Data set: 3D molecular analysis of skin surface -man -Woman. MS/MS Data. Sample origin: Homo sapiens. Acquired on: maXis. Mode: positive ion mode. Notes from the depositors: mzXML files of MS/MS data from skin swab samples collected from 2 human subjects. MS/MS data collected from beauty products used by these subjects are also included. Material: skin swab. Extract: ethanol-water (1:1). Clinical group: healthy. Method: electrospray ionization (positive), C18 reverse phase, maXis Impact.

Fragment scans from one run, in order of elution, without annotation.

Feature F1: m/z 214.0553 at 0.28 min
strong (>30%): 100.9953 125.9848 138.0873 139.9690 156.0782 159.0919 174.9956 195.0971 204.0173 205.1159

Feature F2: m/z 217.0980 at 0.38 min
strong (>30%): 116.0714 124.1101 132.1021 132.9061 164.9706 192.9920 199.0653 203.0068 215.0831 215.1404

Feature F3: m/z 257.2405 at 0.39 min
strong (>30%): 109.1109 136.9253 157.1327 168.0286 168.9740 180.0445 186.0940 214.9404 237.1198 239.1649

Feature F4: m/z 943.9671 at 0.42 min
strong (>30%): 129.1072 156.0768 334.8193 346.0243 570.4045 657.4931 753.5005 772.5075 799.9979 913.3942

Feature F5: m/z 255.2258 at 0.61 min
strong (>30%): 115.0574 161.1313 193.1191 195.0235 200.0773 203.7645 235.8927 237.2209 253.1217 253.2610

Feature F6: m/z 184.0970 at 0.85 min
strong (>30%): 94.8857 119.0988 125.0565 125.9839 136.0028 139.9905 141.9611 141.9799 145.9358 159.9718

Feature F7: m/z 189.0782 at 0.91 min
strong (>30%): 146.0617 175.0813
medium (5-30%): 98.0990 118.0653 119.0815 128.9516 144.0810 145.0886 167.9794 171.1021

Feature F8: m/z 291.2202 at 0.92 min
strong (>30%): 140.1095 160.1365 273.2139
medium (5-30%): 93.9345 127.1031 142.1341 161.1393 197.9948 239.1194 241.0619

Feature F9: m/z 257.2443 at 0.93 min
strong (>30%): 139.1161 257.2472
medium (5-30%): 103.0801 120.0606 149.1400 171.1775 185.9261 188.0021 195.1351 229.9077

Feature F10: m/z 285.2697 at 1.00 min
strong (>30%): 109.1048 111.0819 117.0963 149.1502 154.1317 163.1534 164.1488 191.1802 240.1447 261.2464

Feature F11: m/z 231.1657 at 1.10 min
strong (>30%): 115.9664 116.0758 118.0932 119.0878 147.0845 158.1297 158.9666 177.0799 183.1144 185.9856

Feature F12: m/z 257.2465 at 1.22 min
strong (>30%): 97.1079 133.1032 159.1418 204.0312 257.2473
medium (5-30%): 181.1674 237.9352

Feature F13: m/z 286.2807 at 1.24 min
strong (>30%): 135.1172 145.1287 152.1097 167.1447 194.0047 205.0101 229.2165 243.2315 244.9880 263.0144

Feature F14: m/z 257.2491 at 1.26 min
strong (>30%): 101.0611 135.1218 139.1225 146.9924 159.1468 182.0576 193.1216 219.2131 240.0701 257.2463

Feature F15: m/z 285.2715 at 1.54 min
strong (>30%): 87.9222 97.1060 131.1068 164.9833 169.0773 201.0099 209.1941 242.9680 247.2485 259.7686

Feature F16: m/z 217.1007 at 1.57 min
strong (>30%): 108.1113 111.0419 129.9927 176.9424 179.0765 193.0278 195.9778
medium (5-30%): 131.0088

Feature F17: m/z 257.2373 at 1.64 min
strong (>30%): 131.1137 154.1365 157.1228 173.1563 187.1733 197.0714 219.0117 235.0408 239.0419 239.1496

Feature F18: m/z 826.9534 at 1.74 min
strong (>30%): 158.9644 245.8932 252.8977 359.9134 363.8313 377.4150 468.8389 565.5312 623.9470 642.1257

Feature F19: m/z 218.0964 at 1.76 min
strong (>30%): 135.0093 140.9223 141.0948 143.0777 144.0840 145.0936 160.9250 183.0750 187.1849 193.0093

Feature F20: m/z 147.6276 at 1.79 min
strong (>30%): 111.1067 115.0325 118.0138 120.1138 129.1193 130.0071 138.1255 140.1087
medium (5-30%): 113.9955 146.1215

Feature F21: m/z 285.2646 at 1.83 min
strong (>30%): 104.0929 107.0931 119.0190 154.9810 177.1689 181.1527 220.7924 222.0301 225.1155 229.1792

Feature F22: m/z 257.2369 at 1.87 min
strong (>30%): 101.0559 111.1224 117.0970 153.1312 177.1656 192.0820 199.0947 223.1375 237.2348 238.2319

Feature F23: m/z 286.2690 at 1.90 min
strong (>30%): 97.1027 126.9937 134.0242 143.1161 143.9863 145.1275 226.2215 241.0226 243.1310 284.1599

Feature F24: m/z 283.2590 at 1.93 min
strong (>30%): 101.0619 119.0863 120.0175 158.0505 214.1869 223.0970 243.0225 243.2366 264.9209 267.1539

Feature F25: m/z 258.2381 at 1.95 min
strong (>30%): 186.9268 188.1749 197.1174 202.0226 223.0453 229.0076
medium (5-30%): 82.0771 123.1374

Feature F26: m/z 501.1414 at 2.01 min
strong (>30%): 183.1051 189.0659 209.0604 244.9372 246.9813 280.1157 328.9960 350.9041 355.2789 415.2788

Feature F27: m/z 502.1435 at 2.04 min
strong (>30%): 298.9357 321.1963 341.2280 356.1161 369.1127 381.2420 439.8535 440.8557 442.2941 467.9797

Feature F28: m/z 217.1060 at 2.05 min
strong (>30%): 199.9578 203.1359 217.1030
medium (5-30%): 111.9695 141.0692 156.9967 174.9400 177.0123 183.1026 201.1131

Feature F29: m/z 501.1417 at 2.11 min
strong (>30%): 268.0328 300.0857 318.9177 361.1314 382.2682 383.2609 387.2605 392.1984 441.2900 469.1295

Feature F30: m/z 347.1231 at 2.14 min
strong (>30%): 154.0651 182.0403 184.0730 185.0840
medium (5-30%): 113.0627 186.0844 304.2538 307.2461 336.1192 347.1233

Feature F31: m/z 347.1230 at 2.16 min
strong (>30%): 153.0554 154.0660 185.0810 186.0829 193.0512 281.1056 304.0768
medium (5-30%): 127.0408 169.0501 287.1532

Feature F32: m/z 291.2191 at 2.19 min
strong (>30%): 144.1105 146.1241 158.1156 160.1336 209.0604 221.0498 229.2245 256.9017 258.7293 289.1254

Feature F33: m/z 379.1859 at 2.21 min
strong (>30%): 110.0385 210.9925 223.1048 250.0397 263.1619 313.2043 318.2144 333.0835 379.1885
medium (5-30%): 375.2046

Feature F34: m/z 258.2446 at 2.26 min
strong (>30%): 107.9507 152.9342 154.0856 156.0630 173.1521 187.9702 223.1017 223.1374 256.1239 256.2577

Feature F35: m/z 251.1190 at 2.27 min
strong (>30%): 115.0432 131.0079 170.0476 198.1384 205.0887 213.0061 213.0613 232.0695 233.1151 249.1123

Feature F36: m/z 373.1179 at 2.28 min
strong (>30%): 133.0882 167.1101 201.8586 278.9678 299.0971 300.0408 331.1651 357.2113 371.2043 371.3062

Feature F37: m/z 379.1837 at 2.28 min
strong (>30%): 101.0279 115.9628 150.0613 185.0327 270.0989 274.2715 304.3267 319.1735 325.2278 334.1411

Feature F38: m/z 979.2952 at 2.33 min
strong (>30%): 94.0408 317.0896 330.1297 374.1601 501.1549 502.1529 717.5804 723.0921 806.8440 823.3533

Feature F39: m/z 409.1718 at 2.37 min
strong (>30%): 138.9287 147.0827 192.0376 214.9385 217.9803 270.9035 277.0363 311.9267 348.2097 403.1657

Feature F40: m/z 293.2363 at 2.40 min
strong (>30%): 160.1353
medium (5-30%): 120.0413 136.1795 155.8266 165.0557 166.0850 179.0694 207.1252 273.2173 275.0856

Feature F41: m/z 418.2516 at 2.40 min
strong (>30%): 145.0984 149.0269 279.9253 327.0635 328.1080 329.1325 337.1847 359.2952 401.2421 403.2376

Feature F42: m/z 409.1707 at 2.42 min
strong (>30%): 129.1056 184.0700 209.0801 301.1029 335.9763 341.2345 389.1966 403.9892 406.7336 407.1671

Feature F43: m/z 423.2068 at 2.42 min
strong (>30%): 183.0994 205.0457 214.2243 267.0624 295.9560 297.1039 306.9561 313.2073 355.1844 421.1582

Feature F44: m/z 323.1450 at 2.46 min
strong (>30%): 123.8957 185.9239 188.1281 229.1034 247.1465 257.2488 267.2701 298.1955 305.1632 321.2379

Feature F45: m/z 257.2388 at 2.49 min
strong (>30%): 115.1154 123.0508 137.1353 176.8526 189.0132 191.1696 199.1501 238.9810 255.0224 255.1304

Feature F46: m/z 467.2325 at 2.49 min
strong (>30%): 131.9196 173.0887 283.1200 283.1501 287.1488 313.0870 369.9947 425.2388 429.2284 464.2786

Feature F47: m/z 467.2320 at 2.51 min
strong (>30%): 123.0509 234.0967 253.8987 261.1377 364.4465 375.7662 406.3397 426.1955 427.4329 459.7277

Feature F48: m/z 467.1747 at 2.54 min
strong (>30%): 140.0472 213.1129 246.7522 292.8929 322.1015 323.9218 408.1670 420.2638 444.9034 449.9797

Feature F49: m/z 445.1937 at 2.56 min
strong (>30%): 265.1450
medium (5-30%): 229.1178 235.1332 247.1340 266.1474
weak (<5%): 131.0937 159.0839 211.1104 248.1352 267.1515

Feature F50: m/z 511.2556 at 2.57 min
strong (>30%): 169.0496 226.9398 271.2014 306.0048 309.1002 321.0881 470.8925 481.8152 493.1857 509.2409

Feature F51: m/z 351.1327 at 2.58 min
strong (>30%): 146.9185 159.0800 160.1384 165.1118 182.0345 220.0179 291.0094 293.0804 305.0797 349.1781

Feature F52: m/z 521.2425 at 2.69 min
strong (>30%): 154.0308 221.9168 281.1349 289.1419 306.8512 361.1379 456.2403 499.0095 501.2543 518.3250

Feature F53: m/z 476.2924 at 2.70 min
strong (>30%): 167.0710 196.0343 283.1838 334.1329 336.2679 430.5284 459.2851 459.3569 460.2841 473.3181

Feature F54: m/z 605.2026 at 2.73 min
strong (>30%): 187.0732 250.1208 303.1744 381.1007 425.6619 452.2114 475.0470 532.2118 557.7787 603.2056

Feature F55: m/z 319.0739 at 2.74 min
strong (>30%): 135.0069 214.0523 216.0366 226.1072 249.0457 249.1085 261.0285 297.0316 303.1536 305.1004

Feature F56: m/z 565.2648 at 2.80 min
strong (>30%): 142.9657 147.8170 249.0927 252.0347 273.0823 280.1747 486.5659 536.2914 545.3067 563.1337

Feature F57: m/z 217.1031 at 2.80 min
strong (>30%): 96.0933 115.0578 119.0925 129.0625 155.0723 173.0757 189.0983 193.0037 195.1020 202.0277

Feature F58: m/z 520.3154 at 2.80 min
strong (>30%): 89.0643 219.1005 253.0529 309.1491 332.0410 378.1385 480.5012 503.3149 504.2998 511.2410

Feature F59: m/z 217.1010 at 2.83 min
strong (>30%): 217.1044
medium (5-30%): 115.0557 128.9879 130.0659 152.9634 156.1123 163.0777 174.0693 177.0063 186.0812

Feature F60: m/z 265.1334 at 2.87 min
strong (>30%): 78.8729 162.9989 177.0115 178.0614 180.1279 181.9968 189.0926 199.0435 235.7621 238.0347

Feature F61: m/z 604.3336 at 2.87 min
strong (>30%): 114.1057 217.1113 587.3273
medium (5-30%): 177.1121 477.0136 513.7006 527.6263 588.3366 597.2975 601.2155

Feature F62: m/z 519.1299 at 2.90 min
strong (>30%): 131.0548 201.0614 218.0592 261.0186 267.0651 269.1536 472.6642 476.1338 480.4943 517.2863

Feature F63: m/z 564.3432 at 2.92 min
strong (>30%): 96.1264 153.0838 285.1056 401.2733 501.1317 505.1304 505.9274 528.1335 547.3354 561.7283

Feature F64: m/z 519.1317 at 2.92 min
strong (>30%): 136.9722 159.0898 205.0510 224.9983 261.1087 319.2150 321.9192 439.1465 473.1445 489.2556

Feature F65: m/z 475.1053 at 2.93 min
strong (>30%): 215.0548 254.8444 275.0356 313.9255 369.1187 382.1305 432.2556 441.1796 461.2820 473.1989

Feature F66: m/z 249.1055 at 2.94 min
strong (>30%): 109.0655 109.1008 123.0839 139.0574 141.0780 145.0646 163.9786 187.0750 207.0590 232.0782

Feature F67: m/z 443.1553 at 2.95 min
strong (>30%): 102.0622 137.0211 157.1008 245.0702 313.0975 378.1422 395.1976 427.1531 441.3012 441.3635

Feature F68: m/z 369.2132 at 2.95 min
strong (>30%): 167.0709 207.0161 236.1349 268.2664 308.0617 308.1246 353.1278 367.1665 367.2078
medium (5-30%): 277.0424

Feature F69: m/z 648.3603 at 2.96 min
strong (>30%): 174.9734 205.8867 219.0182 347.9826 518.8909 573.9669 631.3531 631.4951 632.3535 645.2205

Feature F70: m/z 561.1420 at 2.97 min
strong (>30%): 123.0486 267.1627 310.1819 337.1256 389.0506 471.0648 503.2231 506.1557 519.1040 559.1843

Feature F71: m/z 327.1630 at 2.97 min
strong (>30%): 267.2713 285.2774
medium (5-30%): 133.0923 209.1169 219.0947 223.0802 234.0875 269.0263 276.2084 281.1046

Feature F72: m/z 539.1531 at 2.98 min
strong (>30%): 167.2175 181.0517 342.9231 349.2087 376.1211 377.1754 500.9936 509.9988 535.7888 537.1651

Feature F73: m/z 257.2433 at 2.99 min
strong (>30%): 139.1138 149.0558 163.1462 164.9123 185.1078 195.1214 227.1016 237.2253 255.1082 255.2385

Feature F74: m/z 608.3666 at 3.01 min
strong (>30%): 217.0994 255.0510 264.1561 309.0440 365.2029 564.3820 566.1846 591.3556 592.3588 605.3730

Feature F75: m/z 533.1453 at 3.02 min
strong (>30%): 149.1384 181.0530 223.0178 229.0459 250.1521 286.0203 331.1422 357.1629 435.1566 510.5031

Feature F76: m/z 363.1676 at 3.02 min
strong (>30%): 137.0617 163.0742 172.0614 219.1007 232.0704 295.1336 296.1438 301.1368 314.6629 327.1579

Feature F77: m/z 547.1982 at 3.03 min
strong (>30%): 137.0609 242.0705 247.9322 303.1190 417.1938 455.1827 463.6875 517.9808 526.9767 545.2457

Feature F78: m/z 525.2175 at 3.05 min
strong (>30%): 88.0868 132.9915 135.1180 137.0622 243.0963 245.1390 249.0646 267.1593 281.1354 523.2067

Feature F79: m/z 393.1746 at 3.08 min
strong (>30%): 181.0721 220.1332 256.1013 281.9833 290.8976 302.0497 337.6673 347.0115 368.2177 390.2848

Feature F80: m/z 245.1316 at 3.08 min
strong (>30%): 139.0202 148.0181 149.0974 171.1037 171.1233 184.0997 189.1230 193.0509 214.0892 227.2039

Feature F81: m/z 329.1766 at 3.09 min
strong (>30%): 257.0926 286.2834 311.1270
medium (5-30%): 177.1018 211.0702 222.0772 258.1050 285.2756 304.2949 318.6826

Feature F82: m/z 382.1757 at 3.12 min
strong (>30%): 124.0530 248.1368 248.1623 275.1385 296.1409 310.0949 371.2098 371.7122
medium (5-30%): 260.0524 371.1408

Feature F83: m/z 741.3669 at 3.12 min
strong (>30%): 91.9856 151.0573 177.1097 199.1056 279.0570 297.0696 328.0792 603.2094 627.2131 680.4195

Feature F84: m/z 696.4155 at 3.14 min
strong (>30%): 110.0718 115.0879 131.0711 181.0508 397.2544 480.7769 610.1133 669.6248 679.4115 680.4302

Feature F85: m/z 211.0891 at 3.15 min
strong (>30%): 121.1055 125.1014 135.0812 135.1228 163.0780 167.0723 175.1161 177.0542 209.1206 209.1572

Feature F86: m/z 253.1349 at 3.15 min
strong (>30%): 121.1055 151.1112 157.1212 168.1044 172.9923 176.1472 229.0616 233.0785 233.1818 251.2335

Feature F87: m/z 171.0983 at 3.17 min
strong (>30%): 95.1052 107.0903 110.9776 125.1000 136.9097 151.9685 153.0916 171.0991
medium (5-30%): 132.0297 155.1172

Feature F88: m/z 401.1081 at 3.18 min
strong (>30%): 167.0737 170.9439 177.1178 230.1168 259.0632 269.1054 309.0797 367.2220 382.2288 393.2054

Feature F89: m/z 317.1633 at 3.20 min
strong (>30%): 107.0519 115.0559 131.0027 147.0875 187.1129 211.7907 256.1650 257.1501 259.0330 315.2195

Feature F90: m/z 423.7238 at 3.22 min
strong (>30%): 167.0352 180.0827 208.1001 241.0655 318.1713 324.0978 393.2062 405.2181 415.2292 415.7254

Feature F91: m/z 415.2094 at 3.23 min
strong (>30%): 133.0903 153.0940 205.0827 271.8411 327.2148 356.2053 399.2159 404.2333 412.7555 413.2634

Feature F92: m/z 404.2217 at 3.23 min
strong (>30%): 131.0710 177.1155 236.0008 241.1366 277.0099 307.1767 392.7693 395.2277 395.7333 396.7229

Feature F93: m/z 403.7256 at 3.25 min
strong (>30%): 395.2247 395.7266
medium (5-30%): 146.0949 165.1785 223.0866 243.1506 295.0393 384.7342 392.7401 393.7559

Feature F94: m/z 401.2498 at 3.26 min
strong (>30%): 177.1097 188.1146 347.1783 373.1024 384.2407 392.7462 395.2246
medium (5-30%): 199.1225 368.2789 395.7319

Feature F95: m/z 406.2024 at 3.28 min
strong (>30%): 144.0768 174.1037 177.1177 221.1382 259.1067 317.0967 388.2316 395.2420 395.7274 403.7574

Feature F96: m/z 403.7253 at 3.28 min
strong (>30%): 133.0870 171.1442 199.1253 210.1193 221.1404 242.0150 349.2132 384.2387 384.7343 395.2206

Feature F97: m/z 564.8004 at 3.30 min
strong (>30%): 131.0756 158.0903 229.9839 245.1112 323.1814 327.7045 523.2072 543.0089 556.3077 556.8097

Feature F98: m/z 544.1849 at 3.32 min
strong (>30%): 181.0505
medium (5-30%): 153.0569 173.9803 182.0571 185.0809 199.0610 273.1024 325.0952 343.1016 507.4974

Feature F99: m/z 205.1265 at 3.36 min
strong (>30%): 178.1219
medium (5-30%): 90.9978 123.1151 147.0061 160.0327 172.8221 177.1945 187.9672 195.0106 202.2345

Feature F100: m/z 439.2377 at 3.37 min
strong (>30%): 254.1434 257.1053 310.1825 332.1720 369.1806 415.2171 422.1880 433.2334 436.7778 437.2514

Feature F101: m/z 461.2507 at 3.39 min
strong (>30%): 177.1131 188.0954 210.1173 232.1314 276.1626 450.2682 458.7846
medium (5-30%): 199.1308 402.9779 454.9665

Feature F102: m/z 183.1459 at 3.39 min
strong (>30%): 94.0582 141.9587 142.9707 149.1216 156.1428 158.1478 165.0915 183.1478
medium (5-30%): 159.9673 181.0507

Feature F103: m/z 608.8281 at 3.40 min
strong (>30%): 114.0634 265.1472 427.1457 452.0976 489.7452 523.1570 563.5182 569.3102 575.8240 600.3379

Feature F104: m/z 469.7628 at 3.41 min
strong (>30%): 320.1835 411.1476 423.1331 433.1548 439.7564 458.7939 461.2651 461.7592 467.2603 469.7698

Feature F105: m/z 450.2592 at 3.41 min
strong (>30%): 155.1022 221.1409 238.0227 246.1435 265.1700 393.1626 403.0859 417.2267 448.2135 448.2495

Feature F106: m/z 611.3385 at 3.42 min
strong (>30%): 111.0509 124.9500 131.0050 131.0574 180.0774 379.1226 492.1351 520.7976 536.2184 591.2057

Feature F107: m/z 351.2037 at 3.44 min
strong (>30%): 110.9797 217.0764 229.9296 239.2431 249.8758 260.0813 282.1037 290.1108 317.1712 319.1944

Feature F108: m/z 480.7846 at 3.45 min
strong (>30%): 106.0201 211.1743 221.1474 227.0840 232.1224 243.1525 254.1414 287.6824 320.1906 472.2845

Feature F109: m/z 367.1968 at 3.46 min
strong (>30%): 251.1251 365.1914
medium (5-30%): 127.0788 156.1150 169.0887 193.0455 289.0747 301.1169 309.1653 365.1474

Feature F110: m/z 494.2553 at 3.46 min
strong (>30%): 166.0902 176.0811 199.1338 221.1402 243.1508 265.1117 407.1071 447.1274 480.1533 491.2396

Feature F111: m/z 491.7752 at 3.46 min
strong (>30%): 199.1225 244.1620 263.1358 276.1628 289.7213 447.2368 458.7866 481.2964 483.7991 484.7689

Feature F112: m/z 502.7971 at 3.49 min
strong (>30%): 163.0398 268.1009 359.1031 364.2081 437.2813 441.2977 456.1433 481.5365 488.2099 501.2844

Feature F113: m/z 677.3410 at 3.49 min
strong (>30%): 159.1178 179.0669 317.1075 351.2035 638.5974 653.5841 658.4055 662.2048 666.3642 675.3994

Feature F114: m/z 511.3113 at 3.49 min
strong (>30%): 111.9018 275.1452 321.8914 423.1169 433.6728 441.2685 449.7695 505.2933 509.2345 509.2730

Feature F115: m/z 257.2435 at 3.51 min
strong (>30%): 99.0832 120.1460 177.1653 195.9761 219.2219 223.0509 225.1510 236.1507 239.1661 240.1642

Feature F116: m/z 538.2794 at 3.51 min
strong (>30%): 527.3085 527.8034 535.8152 536.3200
medium (5-30%): 188.1009 309.1985 449.0480 477.2274 494.7740 504.2693

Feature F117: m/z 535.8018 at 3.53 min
strong (>30%): 140.0050 210.1115 265.1537 333.1411 509.1743 527.2963 527.8057 534.2803
medium (5-30%): 282.1036 285.1230

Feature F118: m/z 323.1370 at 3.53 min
strong (>30%): 136.9912 141.8570 142.1202 181.0588 209.1176 213.1249 251.0567 285.2768 307.2631 321.1313
